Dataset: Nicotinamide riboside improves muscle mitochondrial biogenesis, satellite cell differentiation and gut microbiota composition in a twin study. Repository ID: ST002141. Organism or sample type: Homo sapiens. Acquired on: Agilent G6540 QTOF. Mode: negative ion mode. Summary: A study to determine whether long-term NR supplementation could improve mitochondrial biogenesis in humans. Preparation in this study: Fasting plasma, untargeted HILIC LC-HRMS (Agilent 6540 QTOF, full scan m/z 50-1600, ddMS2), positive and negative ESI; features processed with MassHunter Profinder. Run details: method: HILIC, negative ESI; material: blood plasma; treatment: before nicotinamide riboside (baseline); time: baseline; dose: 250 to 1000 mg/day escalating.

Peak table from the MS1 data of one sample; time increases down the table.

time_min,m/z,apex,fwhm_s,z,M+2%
2.54,240.990,8.8e2,14,-,-
2.54,805.008,8.7e2,10,-,-
2.54,394.992,8.6e2,14,-,-
2.54,774.999,8.5e2,16,-,-
2.54,826.995,8.0e2,5,-,-
2.55,480.996,1.1e3,17,-,-
2.55,456.989,1.1e3,11,-,-
2.55,566.997,1.1e3,17,-,-
2.55,753.009,1.0e3,9,-,-
2.55,300.993,1.0e3,9,-,-
2.55,472.992,9.3e2,6,-,-
2.55,783.007,8.7e2,18,-,-
2.56,548.998,1.2e3,12,-,-
2.56,599.003,1.0e3,9,-,-
2.56,420.995,1.0e3,13,-,-
2.56,552.996,1.0e3,18,-,-
2.56,388.994,9.6e2,8,-,-
2.56,516.993,9.2e2,9,-,-
2.56,609.001,9.1e2,35,-,-
2.56,460.996,9.0e2,20,-,-
2.57,418.996,1.3e3,14,-,-
2.57,470.995,1.2e3,27,-,-
2.57,318.987,1.2e3,17,-,-
2.57,428.997,1.1e3,34,-,-
2.57,286.991,9.6e2,13,-,-
2.57,598.994,8.4e2,7,-,-
2.57,698.995,8.0e2,16,-,-
2.58,314.991,1.3e3,70,-,-
2.58,364.993,9.4e2,7,-,-
2.58,378.994,8.4e2,8,-,-
2.58,328.986,8.3e2,13,-,-
2.58,875.009,8.1e2,43,-,-
2.59,456.994,1.1e3,22,-,-
2.59,468.991,1.1e3,28,-,-
2.59,564.996,1.0e3,17,-,-
2.59,732.993,9.0e2,5,-,-
2.59,560.993,8.8e2,24,-,-
2.59,336.989,8.7e2,8,-,-
2.59,705.001,8.7e2,40,-,-
2.59,839.002,8.0e2,7,-,-
2.60,322.990,1.3e3,12,-,-
2.60,482.996,1.2e3,51,-,-
2.60,386.993,1.1e3,22,-,-
2.60,679.004,9.7e2,25,-,-
2.60,629.002,9.0e2,36,-,-
2.60,486.999,8.1e2,9,-,-
2.61,492.993,1.0e3,7,-,-
2.61,602.999,9.9e2,32,-,-
2.61,643.003,8.5e2,5,-,-
2.61,660.992,8.1e2,6,-,-
2.62,444.993,1.1e3,35,-,-
2.62,773.003,9.4e2,30,-,-
2.62,700.998,9.1e2,10,-,-
2.62,803.004,8.3e2,7,-,-
2.63,244.988,1.2e3,15,-,-
2.63,424.993,1.0e3,36,-,-
2.64,658.999,9.0e2,11,-,-
2.64,259.000,8.9e2,27,-,-
2.64,545.005,8.4e2,2,-,-
2.64,606.991,8.3e2,11,-,-
2.64,284.996,8.0e2,3,-,-
2.65,180.974,8.7e2,11,-,-
2.65,797.004,8.7e2,4,-,-
2.65,302.992,8.5e2,20,-,-
2.65,630.998,8.3e2,6,-,-
2.65,280.985,8.1e2,8,-,-
2.65,610.990,8.0e2,4,-,-
2.65,602.994,8.0e2,9,-,-
2.66,350.991,1.2e3,29,-,-
2.66,765.006,1.0e3,15,-,-
2.66,119.036,8.7e2,34,-,-
2.67,392.984,1.0e3,6,-,-
2.67,584.997,9.9e2,7,-,-
2.67,342.029,9.2e2,16,-,-
2.67,404.993,8.8e2,9,-,-
2.67,699.006,8.4e2,35,-,-
2.67,819.002,8.1e2,21,-,-
2.67,677.002,8.0e2,17,-,-
2.67,737.002,8.0e2,23,-,-
2.68,540.998,1.1e3,13,-,-
2.68,530.998,1.0e3,51,-,-
2.68,512.997,1.0e3,12,-,-
2.68,340.994,8.9e2,10,-,-
2.68,761.008,8.1e2,21,-,-
2.68,342.990,8.0e2,7,-,-
2.69,312.989,1.0e3,5,-,-
2.69,478.994,9.6e2,16,-,-
2.69,380.996,9.6e2,9,-,-
2.69,398.996,9.6e2,17,-,-
2.69,402.997,9.0e2,15,-,-
2.69,434.994,8.7e2,17,-,-
2.69,226.995,8.5e2,4,-,-
2.69,296.996,8.0e2,32,-,-
2.70,372.997,1.0e3,35,-,-
2.70,314.995,9.7e2,6,-,-
2.70,462.997,9.3e2,28,-,-
2.71,450.996,1.1e3,13,-,-
2.71,635.006,9.5e2,5,-,-
2.71,458.991,9.5e2,9,-,-
2.71,611.002,9.1e2,7,-,-
2.71,446.996,8.5e2,19,-,-
2.71,118.993,8.2e2,34,-,-
2.72,486.999,9.7e2,7,-,-
2.72,642.994,9.0e2,9,-,-
2.72,769.005,8.3e2,25,-,-
2.72,796.995,8.2e2,6,-,-
2.72,711.001,8.1e2,20,-,-
2.72,753.000,8.1e2,12,-,-
2.73,645.001,8.9e2,18,-,-
2.73,657.000,8.9e2,4,-,-
2.74,496.997,1.2e3,26,-,-
2.74,432.997,1.0e3,29,-,-
2.74,514.997,9.6e2,18,-,-
2.74,507.000,9.4e2,5,-,-
2.74,739.001,8.4e2,11,-,-
2.74,557.003,8.0e2,15,-,-
2.75,500.998,1.2e3,9,-,-
2.75,394.987,9.7e2,5,-,-
2.75,531.005,9.1e2,4,-,-
2.75,614.997,8.7e2,10,-,-
2.75,631.007,8.5e2,2,-,-
2.76,320.995,9.7e2,20,-,-
2.76,434.999,9.3e2,26,-,-
2.76,460.993,9.2e2,9,-,-
2.76,344.985,8.6e2,7,-,-
2.77,464.996,1.0e3,13,-,-
2.77,652.996,9.1e2,32,-,-
2.77,620.999,8.6e2,37,-,-
2.78,616.999,1.1e3,6,-,-
2.78,622.998,1.0e3,18,-,-
2.78,598.998,9.7e2,29,-,-
2.78,572.994,9.5e2,18,-,-
2.78,362.992,9.5e2,10,-,-
2.78,552.992,8.1e2,7,-,-
2.79,368.988,1.1e3,7,-,-
2.79,576.996,9.6e2,36,-,-
2.80,314.990,1.2e3,16,-,-
2.80,526.996,9.9e2,17,-,-
2.80,580.998,9.8e2,42,-,-
2.80,613.000,9.4e2,28,-,-
2.80,348.995,9.0e2,25,-,-
2.80,236.980,8.6e2,11,-,-
2.80,835.011,8.5e2,4,-,-
2.80,561.000,8.5e2,10,-,-
2.80,672.998,8.4e2,17,-,-
2.80,342.988,8.3e2,7,-,-
2.81,537.000,1.2e3,35,-,-
2.81,458.994,1.1e3,31,-,-
2.81,454.999,1.0e3,17,-,-
2.81,564.997,1.0e3,12,-,-
2.81,533.000,9.6e2,9,-,-
2.81,637.000,9.4e2,46,-,-
2.81,544.995,9.4e2,15,-,-
2.81,416.998,9.0e2,28,-,-
2.81,292.987,8.8e2,20,-,-
2.81,360.990,8.7e2,6,-,-
2.81,492.995,8.4e2,6,-,-
2.81,394.995,8.3e2,2,-,-
2.81,591.001,8.3e2,11,-,-
2.82,294.989,1.1e3,9,-,-
2.82,667.001,1.0e3,11,-,-
2.82,392.994,9.2e2,9,-,-
2.82,729.000,8.5e2,12,-,-
2.82,180.989,8.2e2,20,-,-
2.83,484.995,9.7e2,9,-,-
2.83,647.000,9.1e2,26,-,-
2.83,825.010,8.6e2,24,-,-
2.83,785.002,8.4e2,36,-,-
2.83,749.012,8.3e2,10,-,-
2.84,390.995,1.1e3,18,-,-
2.84,540.993,1.1e3,18,-,-
2.84,763.001,8.9e2,9,-,-
2.84,748.998,8.7e2,20,-,-
2.84,525.005,8.7e2,6,-,-
2.84,915.006,8.1e2,10,-,-
2.85,490.995,1.2e3,21,-,-
2.85,522.995,1.1e3,6,-,-
2.85,508.994,1.1e3,42,-,-
2.85,542.997,1.0e3,37,-,-
2.85,306.997,9.4e2,10,-,-
2.85,401.003,9.3e2,5,-,-
2.86,683.001,1.0e3,23,-,-
2.86,544.988,9.7e2,6,-,-
2.86,418.993,9.2e2,2,-,-
2.86,398.991,8.6e2,4,-,-
2.86,384.992,8.4e2,17,-,-
2.86,765.007,8.2e2,7,-,-
2.86,478.991,8.1e2,7,-,-
2.87,502.993,1.0e3,27,-,-
2.87,707.003,9.4e2,32,-,-
2.87,603.002,8.9e2,18,-,-
2.87,664.998,8.6e2,6,-,-
2.87,691.000,8.5e2,69,-,-
2.87,262.993,8.3e2,27,-,-
2.88,226.993,1.1e3,12,-,-
2.88,486.995,9.2e2,5,-,-
2.88,448.995,8.5e2,7,-,-
2.88,379.000,8.3e2,12,-,-
2.89,518.995,1.2e3,30,-,-
2.89,244.987,1.1e3,4,-,-
2.89,430.993,1.0e3,28,-,-
2.89,392.988,1.0e3,11,-,-
2.89,635.000,9.4e2,4,-,-
2.89,530.999,9.1e2,9,-,-
2.89,274.992,9.0e2,15,-,-
2.89,734.999,8.1e2,15,-,-
2.90,400.995,1.0e3,27,-,-
2.90,640.997,1.0e3,40,-,-
2.90,588.988,9.9e2,6,-,-
2.90,693.003,8.3e2,17,-,-
2.90,580.993,8.2e2,7,-,-
2.90,352.990,8.0e2,4,-,-
2.91,745.002,9.5e2,37,-,-
2.91,515.002,9.0e2,3,-,-
2.91,617.000,8.8e2,20,-,-
2.92,338.992,1.2e3,21,-,-
2.92,478.999,9.2e2,29,-,-
2.92,334.991,8.9e2,7,-,-
2.92,624.997,8.2e2,11,-,-
2.93,458.988,9.4e2,4,-,-
2.93,601.000,9.0e2,26,-,-
2.93,450.991,8.6e2,4,-,-
2.94,504.995,1.1e3,4,-,-
2.94,534.997,1.0e3,28,-,-
2.94,248.961,9.9e2,10,-,-
2.94,510.998,9.2e2,13,-,-
2.94,382.997,9.1e2,17,-,-
2.94,619.000,8.3e2,13,-,-
2.95,488.993,1.0e3,24,-,-
2.95,550.997,1.0e3,24,-,-
2.95,524.994,1.0e3,18,-,-
2.95,835.004,8.9e2,15,-,-
2.95,545.007,8.5e2,3,-,-
2.96,480.994,1.2e3,9,-,-
2.96,280.986,1.2e3,14,-,-
2.96,318.993,9.6e2,4,-,-
2.96,360.996,8.6e2,14,-,-
2.96,571.002,8.4e2,2,-,-
2.97,538.999,1.0e3,38,-,-
2.97,503.003,9.6e2,6,-,-
2.97,322.993,9.3e2,10,-,-
2.97,468.993,9.0e2,25,-,-
2.97,805.002,8.4e2,21,1,-
2.97,348.992,8.3e2,10,-,-
2.98,344.987,1.2e3,15,-,-
2.98,663.004,9.1e2,33,-,-
2.98,366.993,8.9e2,12,-,-
2.98,482.997,8.8e2,5,-,-
2.98,373.000,8.4e2,6,-,-
2.98,348.996,8.4e2,7,-,-
2.98,556.997,8.0e2,16,-,-
2.99,392.995,1.1e3,9,-,-
2.99,396.991,8.4e2,4,-,-
2.99,701.000,8.4e2,14,-,-
2.99,631.003,8.3e2,8,-,-
3.00,306.998,9.5e2,13,-,-
3.00,536.997,8.7e2,15,-,-
3.00,342.991,8.7e2,6,-,-
3.01,423.001,1.1e3,20,-,-
3.01,615.003,1.1e3,21,-,-
3.01,729.002,1.1e3,10,-,-
3.01,426.989,1.0e3,17,-,-
3.01,454.996,1.0e3,13,-,-
3.01,449.000,9.7e2,12,-,-
3.01,703.002,9.4e2,27,-,-
3.01,404.997,8.8e2,7,-,-
3.02,368.991,1.1e3,11,-,-
3.02,610.998,9.8e2,20,-,-
3.02,474.993,9.1e2,15,-,-
3.02,727.009,8.3e2,4,-,-
3.02,600.992,8.2e2,6,-,-
3.02,618.995,8.2e2,10,-,-
3.03,473.000,1.3e3,23,-,-
3.03,625.003,9.9e2,12,-,-
3.03,402.998,9.6e2,12,-,-
3.03,415.002,9.6e2,3,-,-
3.03,679.000,8.6e2,14,-,-
3.03,332.999,8.0e2,12,-,-
3.04,226.996,1.2e3,13,-,-
3.04,765.003,9.3e2,15,-,-
3.04,565.010,8.9e2,6,-,-
3.05,438.994,1.2e3,9,-,-
3.05,376.991,1.2e3,39,-,-
3.05,516.998,1.1e3,9,-,-
3.05,498.998,1.1e3,15,-,-
3.05,432.992,9.9e2,11,-,-
3.05,514.995,8.7e2,11,-,-
3.05,364.994,8.1e2,8,-,-
3.06,440.996,1.1e3,17,-,-
3.06,580.991,1.0e3,5,-,-
3.06,456.995,9.6e2,15,-,-
3.06,579.000,9.2e2,20,-,-
3.06,572.999,9.1e2,17,-,-
3.06,895.010,8.5e2,19,-,-
3.06,677.000,8.2e2,15,-,-
3.06,606.995,8.2e2,10,-,-
3.08,368.988,1.1e3,5,-,-
3.08,374.989,1.1e3,2,-,-
3.08,450.995,1.0e3,12,-,-
3.08,462.994,9.6e2,10,-,-
3.08,180.989,8.7e2,7,-,-
3.08,478.992,8.7e2,16,-,-
3.08,531.000,8.5e2,6,-,-
3.08,476.992,8.2e2,15,-,-
3.08,468.999,8.1e2,7,-,-
3.09,484.991,9.8e2,5,-,-
3.09,576.992,9.5e2,11,-,-
3.09,584.998,9.1e2,17,-,-
3.09,494.991,9.0e2,10,-,-
3.09,571.002,8.6e2,6,-,-
3.09,782.999,8.3e2,26,-,-
3.09,697.005,8.2e2,10,-,-
3.10,354.993,1.0e3,4,-,-
3.10,685.005,9.8e2,5,-,-
3.10,373.005,9.4e2,6,-,-
3.10,487.002,9.0e2,12,-,-
3.10,570.994,8.9e2,9,-,-
3.10,555.007,8.6e2,4,-,-
3.10,460.991,8.5e2,5,-,-
3.10,568.998,8.4e2,21,-,-
3.10,816.995,8.4e2,6,-,-
3.10,809.003,8.3e2,18,-,-
3.10,544.993,8.2e2,9,-,-
3.10,465.000,8.1e2,7,-,-
3.10,302.990,8.1e2,11,-,-
3.11,336.989,1.2e3,10,-,-
3.11,452.998,1.1e3,22,-,-
3.11,396.996,1.0e3,11,-,-
3.11,428.993,9.5e2,7,-,-
3.11,414.997,9.2e2,12,-,-
3.11,753.004,8.7e2,8,-,-
3.11,548.998,8.7e2,8,-,-
3.11,492.994,8.5e2,9,-,-
3.11,250.992,8.2e2,10,-,-
3.12,294.984,9.2e2,4,-,-
3.12,597.001,9.2e2,5,-,-
3.12,594.993,8.9e2,6,-,-
3.12,839.011,8.5e2,6,-,-
3.12,582.993,8.3e2,11,-,-
3.13,392.986,1.1e3,6,-,-
3.13,490.992,1.0e3,9,-,-
3.13,512.995,1.0e3,15,-,-
3.13,482.996,9.6e2,7,-,-
3.13,248.963,9.6e2,18,-,-
3.13,180.973,8.5e2,5,-,-
3.13,394.993,8.3e2,4,-,-
3.13,778.999,8.0e2,6,-,-
3.14,350.991,1.2e3,11,-,-
3.14,506.993,1.1e3,23,-,-
3.14,581.003,9.2e2,3,-,-
3.14,613.004,8.9e2,10,-,-
3.14,714.999,8.2e2,12,-,-
3.15,358.997,1.2e3,9,-,-
3.15,448.995,8.5e2,12,-,-
3.15,608.995,8.1e2,8,-,-
3.16,575.001,8.8e2,9,-,-
3.18,382.843,1.1e3,6,-,-
3.18,1306.416,1.0e3,4,-,-
3.18,466.803,9.0e2,5,-,-
3.19,1222.453,1.1e3,5,1,51
3.19,1220.456,8.0e2,4,1,-
3.20,298.880,1.1e3,5,-,-
3.20,1136.494,1.0e3,4,1,-
3.21,1138.496,1.2e3,4,-,-
3.21,1390.379,1.1e3,4,1,44
3.27,418.992,1.1e3,4,-,-
3.27,356.995,1.1e3,7,-,-
3.27,400.995,9.4e2,6,-,-
3.27,250.992,8.5e2,4,-,-
3.27,189.041,8.0e2,3,-,-
3.28,112.896,1.1e3,15,-,-
3.28,1000.084,1.0e3,3,-,-
3.28,782.284,9.9e2,2,-,-
3.28,294.987,9.9e2,4,-,-
3.28,1008.071,9.4e2,3,-,-
3.29,472.996,9.4e2,7,-,-
3.29,630.999,9.3e2,10,-,-
3.29,704.357,8.5e2,15,-,-
3.30,408.627,9.2e2,11,-,-
3.32,293.175,8.1e2,5,-,-
3.35,482.558,1.0e3,12,-,-
3.35,484.556,9.6e2,13,-,-
3.35,602.991,9.1e2,15,-,-
3.35,706.353,9.0e2,12,-,-
3.36,480.562,9.5e2,14,-,-
3.36,632.421,9.1e2,10,-,-
3.36,415.002,8.5e2,8,-,-
3.36,610.997,8.3e2,6,-,-
3.37,677.000,1.2e3,4,-,-
3.37,470.990,1.2e3,5,-,-
3.37,603.004,1.1e3,6,-,-
3.37,386.990,1.0e3,4,-,-
3.37,260.763,1.0e3,10,-,-
3.37,643.001,1.0e3,9,-,-
3.37,426.993,1.0e3,10,-,-
3.37,162.839,9.7e2,18,-,-
3.37,515.003,9.3e2,4,-,-
3.37,372.996,9.1e2,7,-,-
3.37,330.700,8.6e2,15,-,-
3.37,731.013,8.5e2,8,-,-
